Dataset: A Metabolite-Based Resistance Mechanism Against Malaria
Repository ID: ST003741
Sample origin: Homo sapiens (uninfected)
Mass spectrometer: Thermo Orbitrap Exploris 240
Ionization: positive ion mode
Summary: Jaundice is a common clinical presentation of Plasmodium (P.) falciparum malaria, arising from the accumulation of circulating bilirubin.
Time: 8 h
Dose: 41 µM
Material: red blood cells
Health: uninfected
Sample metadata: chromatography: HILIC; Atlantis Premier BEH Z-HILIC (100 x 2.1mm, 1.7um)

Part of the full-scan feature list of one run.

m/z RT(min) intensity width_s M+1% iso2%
277.089 8.12 6.0e4 6 - -
194.117 8.14 4.4e5 3 - -
324.077 8.14 1.8e5 8 15 -
74.097 8.14 1.7e5 4 - -
260.106 8.14 1.4e5 11 16 -
144.957 8.14 8.9e4 28 - -
225.126 8.14 6.6e4 30 - -
219.026 8.14 6.3e4 12 - -
246.108 8.14 6.0e4 16 - -
167.012 8.14 5.9e4 32 - -
251.185 8.14 5.3e4 32 - -
184.094 8.14 5.0e4 13 - -
100.112 8.15 1.3e5 32 - -
306.145 8.17 5.5e4 13 - -
140.995 8.17 4.4e4 24 - -
438.378 8.18 5.7e4 30 - -
184.985 8.20 4.6e5 29 7 42
368.219 8.20 2.4e5 30 - -
182.057 8.20 1.3e5 8 - -
103.123 8.20 6.8e4 28 - -
139.988 8.20 4.9e4 28 - -
384.295 8.20 4.2e4 22 - -
305.148 8.21 4.9e5 23 - -
214.084 8.21 3.1e5 6 10 8
72.081 8.21 2.5e5 33 - -
198.110 8.21 1.9e5 8 7 -
247.108 8.21 7.5e4 9 - -
198.052 8.21 7.0e4 12 - -
118.122 8.21 5.3e4 31 - -
190.979 8.21 5.1e4 30 - -
468.389 8.21 4.4e4 33 - -
345.130 8.21 4.4e4 14 - -
89.107 8.23 5.4e4 26 - -
424.363 8.23 5.2e4 30 26 -
388.253 8.23 4.8e4 33 - -
182.090 8.23 4.5e4 11 - -
64.016 8.24 2.1e5 22 - -
176.132 8.24 6.9e4 8 - -
173.078 8.24 6.1e4 14 - -
482.404 8.24 5.3e4 34 - -
380.336 8.24 4.7e4 31 - -
184.180 8.26 1.7e5 31 - -
143.154 8.26 7.5e4 32 - -
176.133 8.26 7.2e4 8 - -
344.227 8.26 6.2e4 30 - -
240.180 8.26 5.1e4 18 - -
284.206 8.26 4.7e4 19 - -
130.159 8.27 4.5e5 32 - -
115.123 8.27 3.5e5 30 6 -
88.075 8.27 2.7e5 34 5 -
139.123 8.27 2.7e5 41 - -
239.149 8.27 2.6e5 30 11 -
195.123 8.27 2.5e5 32 10 -
112.895 8.27 2.2e5 4 - -
375.321 8.27 1.8e5 3 - -
90.091 8.27 1.5e5 38 - -
182.165 8.27 1.4e5 31 13 -
114.091 8.27 1.3e5 31 - -
144.065 8.27 1.1e5 151 - -
256.175 8.27 1.1e5 30 - -
228.195 8.27 1.1e5 10 15 -
172.133 8.27 1.1e5 29 - -
300.201 8.27 1.1e5 32 16 12
96.922 8.27 9.7e4 4 - -
217.104 8.27 9.3e4 19 - -
204.123 8.27 8.8e4 32 - -
136.061 8.27 8.5e4 77 - -
116.107 8.27 7.6e4 30 - -
261.130 8.27 7.6e4 14 - -
157.133 8.27 7.2e4 31 - -
114.893 8.27 6.4e4 4 - -
156.149 8.27 6.3e4 29 - -
159.149 8.27 5.1e4 31 - -
174.112 8.27 5.1e4 6 - -
210.112 8.27 4.9e4 4 - -
394.352 8.27 4.9e4 30 - -
117.054 8.27 4.7e4 8 - -
218.149 8.27 4.4e4 4 - -
178.134 8.27 4.3e4 9 - -
262.128 8.29 2.6e5 4 11 -
160.097 8.29 2.4e5 10 8 -
168.069 8.29 9.1e4 16 - -
393.338 8.29 8.1e4 4 - -
273.138 8.29 7.9e4 10 - -
170.117 8.29 7.7e4 23 - -
122.081 8.29 7.3e4 6 - -
287.080 8.29 7.2e4 31 - -
70.065 8.29 7.0e4 45 - -
188.091 8.29 6.7e4 8 - -
189.123 8.29 5.5e4 4 - -
174.956 8.29 5.4e4 10 - -
166.086 8.29 5.4e4 18 - -
175.954 8.29 5.3e4 6 - -
654.130 8.29 5.3e4 3 - -
280.139 8.29 4.9e4 3 - -
287.154 8.29 4.9e4 5 - -
246.108 8.29 4.5e4 3 - -
216.981 8.29 4.3e4 5 - -
386.146 8.31 4.6e4 6 - -
336.053 8.32 8.8e4 7 - -
553.058 8.32 7.0e4 6 - -
551.061 8.32 5.7e4 5 - -
180.086 8.32 4.7e4 8 - -
709.071 8.34 4.9e5 6 8 -
285.047 8.34 2.7e5 6 - -
338.050 8.34 1.9e5 6 - -
287.044 8.34 1.7e5 6 - -
283.049 8.34 1.7e5 6 - -
177.043 8.34 1.5e5 7 - -
340.047 8.34 1.5e5 6 - -
179.040 8.34 1.5e5 6 - -
707.074 8.34 1.2e5 6 - -
552.059 8.34 8.0e4 6 - -
554.056 8.34 7.0e4 6 45 33
721.054 8.34 6.8e4 7 - -
342.044 8.34 6.0e4 7 - -
289.041 8.34 5.7e4 6 - -
181.037 8.34 4.5e4 6 - -
206.102 8.35 9.3e4 6 - -
718.021 8.38 1.4e5 4 - -
716.024 8.38 1.2e5 4 - -
720.018 8.38 1.0e5 4 - -
722.015 8.38 7.0e4 4 - -
290.002 8.38 6.6e4 4 - -
714.027 8.38 6.4e4 4 - -
203.052 8.38 4.7e4 3 - -
90.976 8.40 1.7e5 3 - -
96.922 8.41 1.1e5 6 - -
173.078 8.41 9.1e4 4 - -
312.782 8.43 4.9e5 4 - -
430.696 8.43 4.9e5 4 - -
138.906 8.43 4.3e5 4 - -
256.820 8.43 3.4e5 4 - -
140.903 8.43 2.7e5 4 - -
254.823 8.43 2.5e5 5 - -
200.859 8.43 2.4e5 4 - -
372.737 8.43 2.3e5 3 - -
428.699 8.43 2.2e5 4 - -
374.734 8.43 2.0e5 3 - -
318.773 8.43 1.9e5 3 - -
258.817 8.43 1.5e5 3 - -
123.971 8.43 6.2e4 4 - -
142.900 8.43 4.7e4 4 - -
392.795 8.44 5.1e5 3 - -
322.810 8.44 4.2e5 4 - -
460.782 8.44 3.7e5 3 - -
390.798 8.44 3.6e5 3 - -
264.852 8.44 2.6e5 4 - -
458.785 8.44 2.6e5 3 - -
326.805 8.44 2.5e5 4 - -
382.766 8.44 2.3e5 4 - -
266.849 8.44 1.9e5 4 - -
462.779 8.44 1.9e5 3 - -
336.833 8.44 1.9e5 5 - -
210.888 8.44 1.7e5 5 - -
384.763 8.44 1.5e5 4 - -
121.974 8.44 1.2e5 8 - -
341.266 8.44 9.2e4 6 - -
331.209 8.44 8.4e4 19 - -
349.183 8.44 7.2e4 13 - -
218.107 8.44 5.8e4 3 - -
457.349 8.44 4.6e4 12 - -
80.946 8.44 4.2e4 5 - -
468.814 8.46 5.2e5 4 - -
276.878 8.46 5.0e5 4 - -
536.801 8.46 4.0e5 4 - -
538.798 8.46 3.8e5 4 - -
604.788 8.46 3.2e5 5 - -
674.773 8.46 3.1e5 4 - -
606.785 8.46 2.8e5 5 - -
528.769 8.46 2.7e5 4 - -
526.772 8.46 2.4e5 4 - -
672.776 8.46 2.3e5 4 - -
150.932 8.46 2.1e5 6 - -
404.821 8.46 2.1e5 4 - -
414.850 8.46 2.1e5 4 - -
472.808 8.46 2.1e5 4 - -
740.763 8.46 1.9e5 4 - -
742.760 8.46 1.6e5 4 - -
346.862 8.46 1.6e5 5 - -
540.795 8.46 1.2e5 4 - -
810.747 8.46 1.1e5 6 - -
550.824 8.46 1.0e5 4 - -
278.875 8.46 9.7e4 5 - -
608.782 8.46 9.6e4 4 - -
82.026 8.46 9.4e4 9 - -
250.116 8.46 8.5e4 7 - -
262.134 8.46 6.2e4 15 - -
389.250 8.46 4.3e4 16 - -
682.804 8.47 4.3e5 5 - -
616.814 8.47 4.2e5 5 - -
750.792 8.47 3.4e5 5 - -
684.802 8.47 2.7e5 6 - -
752.789 8.47 2.4e5 5 - -
818.779 8.47 2.3e5 5 22 42
226.961 8.47 1.7e5 6 - -
482.836 8.47 1.1e5 5 - -
886.767 8.47 8.2e4 5 - -
65.013 8.47 7.5e4 8 - -
876.737 8.47 7.5e4 3 - -
808.750 8.47 7.2e4 6 - -
226.965 8.47 5.9e4 5 - -
487.360 8.47 4.8e4 10 - -
220.924 8.47 4.2e4 5 - -
105.042 8.49 3.2e5 9 - -
91.980 8.49 3.2e5 8 - -
132.003 8.49 1.7e5 7 - -
896.795 8.49 1.4e5 7 33 40
731.841 8.49 7.5e4 6 - -
888.763 8.49 6.6e4 6 - -
399.307 8.49 6.0e4 13 - -
267.978 8.49 5.8e4 6 - -
795.813 8.49 5.8e4 6 - -
473.344 8.49 5.0e4 11 - -
231.120 8.49 4.7e4 15 - -
481.261 8.49 4.4e4 10 - -
858.785 8.49 4.3e4 5 - -
61.874 8.49 4.2e4 5 - -
90.732 8.49 4.2e4 4 - -
838.836 8.50 4.1e5 6 17 -
828.808 8.50 3.3e5 6 22 39
62.988 8.50 9.9e4 5 - -
135.003 8.50 9.6e4 6 - -
804.843 8.50 8.8e4 5 - -
862.801 8.50 7.1e4 5 51 -
799.828 8.50 7.0e4 6 - -
375.879 8.50 6.2e4 16 - -
443.867 8.50 5.8e4 13 - -
794.815 8.50 5.7e4 4 - -
429.318 8.50 5.7e4 14 - -
374.881 8.50 5.3e4 18 - -
393.209 8.50 4.6e4 12 - -
726.827 8.50 4.4e4 4 - -
307.892 8.52 1.1e5 17 - -
310.912 8.52 8.9e4 16 - -
833.822 8.52 8.1e4 6 - -
867.815 8.52 7.8e4 6 67 -
385.292 8.52 6.7e4 13 - -
765.835 8.52 6.5e4 6 46 -
443.333 8.52 6.4e4 14 - -
81.031 8.52 5.8e4 10 - -
531.386 8.52 4.7e4 8 - -
413.323 8.52 4.5e4 11 - -
891.780 8.52 4.2e4 6 - -
305.156 8.53 1.7e5 14 - -
872.829 8.53 5.0e4 4 - -
308.890 8.53 4.7e4 11 - -
736.856 8.53 4.2e4 5 - -
306.894 8.55 9.4e4 17 - -
417.879 8.55 5.7e4 14 - -
425.287 8.55 4.4e4 17 - -
261.130 8.57 4.8e5 16 - -
273.167 8.57 1.1e5 12 - -
64.017 8.57 5.9e4 9 - -
582.861 8.57 4.7e4 12 - -
195.110 8.57 4.7e4 9 - -
252.038 8.58 1.0e5 6 - -
355.281 8.58 4.6e4 17 - -
238.907 8.58 4.3e4 20 - -
217.104 8.60 4.6e5 18 - -
250.041 8.60 3.3e5 6 - -
242.925 8.60 2.4e5 19 - -
215.125 8.60 1.1e5 12 - -
299.182 8.60 8.9e4 11 21 -
139.048 8.60 7.9e4 13 - -
144.102 8.61 4.7e5 7 8 -
228.134 8.61 9.3e4 7 - -
349.891 8.61 6.3e4 19 - -
514.874 8.61 6.3e4 13 - -
194.117 8.63 4.8e5 22 - -
446.887 8.63 9.9e4 14 - -
442.869 8.63 4.5e4 14 - -
378.900 8.64 9.7e4 16 - -
229.154 8.64 5.3e4 22 - -
368.871 8.64 4.5e4 11 - -
504.845 8.64 4.4e4 10 - -
232.896 8.66 9.6e4 15 - -
436.858 8.66 5.3e4 10 - -
305.148 8.67 2.1e5 15 12 40
112.095 8.67 9.5e4 63 - -
143.154 8.69 9.5e4 61 - -
368.219 8.69 8.6e4 17 24 -
231.170 8.69 8.5e4 8 - -
117.138 8.69 8.4e4 62 - -
130.159 8.70 4.5e5 18 - -
115.123 8.70 4.3e5 31 8 -
72.081 8.70 2.6e5 18 - -
261.144 8.70 8.4e4 6 - -
69.045 8.70 7.7e4 64 - -
245.106 8.72 1.3e5 13 12 -
118.086 8.74 3.9e5 13 - -
132.065 8.74 2.1e5 3 - -
113.107 8.77 3.8e5 30 - -
100.112 8.78 1.5e5 64 - -
118.086 8.81 4.2e5 10 - -
252.077 8.81 9.1e4 9 - -
176.029 8.81 8.9e4 12 - -
186.106 8.81 6.9e4 9 - -
184.985 8.83 5.0e5 17 - -
274.085 8.83 1.2e5 11 15 -
192.123 8.83 6.6e4 48 - -
130.159 8.84 4.3e5 14 - -
114.066 8.86 2.2e5 23 - -
151.096 8.86 7.0e4 62 - -
361.165 8.86 4.5e4 6 - -
141.993 8.86 4.4e4 20 - -
90.055 8.87 5.3e5 6 - -
251.185 8.87 7.1e4 56 - -
144.138 8.87 6.8e4 64 - -
312.015 8.87 5.4e4 10 - -
244.028 8.89 9.3e4 12 - -
86.060 8.89 8.4e4 11 - -
233.078 8.89 7.9e4 54 - -
278.123 8.89 6.6e4 14 - -
260.149 8.89 4.9e4 9 - -
253.121 8.89 4.3e4 9 - -
176.040 8.90 5.2e5 9 - -
133.069 8.90 1.3e5 9 - -
277.104 8.90 9.4e4 58 - -
166.086 8.90 5.0e4 62 - -
125.107 8.90 4.6e4 27 - -
570.456 8.90 4.3e4 32 - -
129.102 8.92 1.4e5 39 - -
227.139 8.92 6.5e4 8 - -
132.084 8.92 6.2e4 14 - -
439.182 8.92 5.6e4 12 - -
512.415 8.92 4.4e4 63 - -
247.128 8.92 4.4e4 4 - -
194.117 8.94 3.8e5 4 - -
64.016 8.94 3.3e5 8 - -
432.279 8.94 6.3e4 20 - -
255.983 8.94 4.5e4 12 - -
406.131 8.95 1.1e5 10 34 -
422.105 8.95 8.4e4 8 - -
384.149 8.95 8.1e4 12 - -
494.811 8.95 5.8e4 14 - -
171.029 8.95 5.6e4 14 - -
537.200 8.95 4.8e4 6 - -
260.171 8.95 4.3e4 10 - -
225.126 8.97 1.2e5 53 - -
190.130 8.97 6.1e4 16 - -
256.981 8.97 6.1e4 12 - -
385.053 8.97 5.3e4 12 - -
468.389 8.97 5.3e4 61 - -
401.027 8.97 5.0e4 11 - -
438.179 8.98 4.3e5 12 - -
509.247 8.98 1.9e5 15 26 -
323.083 8.98 1.4e5 12 - -
700.317 8.98 1.3e5 8 - -
342.045 8.98 1.3e5 11 - -
249.155 8.98 1.2e5 14 - -
454.153 8.98 9.8e4 12 - -
473.114 8.98 9.4e4 7 - -
186.221 8.98 5.2e4 60 - -
175.107 8.98 4.5e4 6 - -
141.138 8.98 4.3e4 59 - -
678.335 9.00 3.3e5 6 26 -
432.171 9.00 3.2e5 9 14 10
525.284 9.00 2.6e5 6 15 -
152.022 9.00 2.5e5 13 - -
582.202 9.00 2.2e5 6 - -
569.248 9.00 1.8e5 12 - -
329.091 9.00 1.1e5 13 16 -
612.801 9.00 9.6e4 5 42 -
809.404 9.00 9.2e4 6 - -
623.791 9.00 6.8e4 4 - -
234.002 9.00 6.8e4 6 - -
320.063 9.00 6.0e4 8 - -
558.257 9.00 5.8e4 4 - -
516.122 9.00 5.8e4 11 - -
298.981 9.00 5.3e4 13 - -
585.222 9.00 5.1e4 7 - -
363.071 9.00 4.6e4 14 - -
494.140 9.00 4.1e4 5 - -
176.040 9.01 5.2e5 6 8 -
307.110 9.01 3.8e5 14 12 -
192.014 9.01 2.5e5 14 - -
264.143 9.01 2.2e5 10 9 -
604.183 9.01 1.3e5 7 - -
451.132 9.01 1.2e5 7 - -
234.999 9.01 1.1e5 12 - -
301.102 9.01 7.9e4 7 - -
286.125 9.01 7.7e4 10 - -
563.240 9.01 7.2e4 6 - -
460.161 9.01 7.0e4 13 - -
341.047 9.01 5.9e4 9 - -
364.342 9.01 5.4e4 56 - -
155.055 9.01 5.2e4 12 - -
260.002 9.01 5.1e4 14 - -
605.224 9.01 4.8e4 6 - -
694.309 9.01 4.8e4 6 - -
276.999 9.01 4.4e4 9 - -
362.062 9.01 4.2e4 7 - -
345.065 9.03 6.9e4 11 - -
358.019 9.03 6.1e4 7 - -
452.394 9.03 4.7e4 57 - -
94.062 9.04 1.9e5 10 - -
378.177 9.04 9.6e4 16 - -
424.362 9.04 5.4e4 57 - -
356.196 9.04 4.7e4 14 - -
